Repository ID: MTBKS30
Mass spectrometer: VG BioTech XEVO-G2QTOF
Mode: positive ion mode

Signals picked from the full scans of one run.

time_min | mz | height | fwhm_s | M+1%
1.43 | 382.023 | 7.3e2 | 2 | -
1.43 | 426.011 | 6.5e2 | 3 | -
1.44 | 580.123 | 1.1e3 | 3 | -
1.44 | 348.149 | 1.1e3 | 4 | -
1.44 | 444.172 | 2.2e3 | 4 | 20
1.44 | 580.118 | 9.9e2 | 3 | -
1.45 | 303.069 | 7.2e2 | 4 | -
1.45 | 497.082 | 9.9e2 | 3 | -
1.45 | 772.143 | 7.9e2 | 4 | -
1.45 | 581.125 | 7.2e2 | 3 | -
1.45 | 527.210 | 1.3e3 | 3 | -
1.45 | 382.018 | 9.6e2 | 1 | -
1.46 | 167.082 | 9.1e2 | 3 | -
1.46 | 188.090 | 7.3e2 | 1 | -
1.46 | 348.142 | 9.1e2 | 1 | -
1.46 | 527.200 | 9.6e2 | 2 | -
1.47 | 130.123 | 9.3e2 | 2 | -
1.47 | 116.071 | 7.5e2 | 8 | -
1.47 | 85.049 | 6.3e2 | 4 | -
1.47 | 137.047 | 1.4e3 | 5 | -
1.47 | 382.021 | 9.1e2 | 1 | -
1.48 | 773.152 | 7.1e2 | 3 | -
1.49 | 426.010 | 1.1e3 | 4 | -
1.49 | 382.021 | 1.1e3 | 1 | -
1.49 | 262.091 | 8.6e2 | 1 | -
1.50 | 401.192 | 8.3e2 | 5 | -
1.51 | 262.095 | 7.0e2 | 0 | -
1.51 | 175.024 | 7.9e2 | 1 | -
1.52 | 437.974 | 1.7e3 | 3 | 47
1.52 | 157.014 | 2.1e3 | 5 | -
1.52 | 262.093 | 6.3e2 | 2 | -
1.53 | 147.030 | 1.3e3 | 4 | -
1.53 | 111.008 | 1.6e3 | 5 | -
1.53 | 230.991 | 8.8e2 | 2 | -
1.55 | 263.958 | 7.3e2 | 3 | -
1.56 | 244.086 | 8.1e2 | 1 | -
1.56 | 244.082 | 6.5e2 | 4 | -
1.57 | 393.982 | 1.0e3 | 2 | -
1.57 | 347.149 | 6.8e2 | 2 | -
1.60 | 188.093 | 1.8e3 | 7 | -
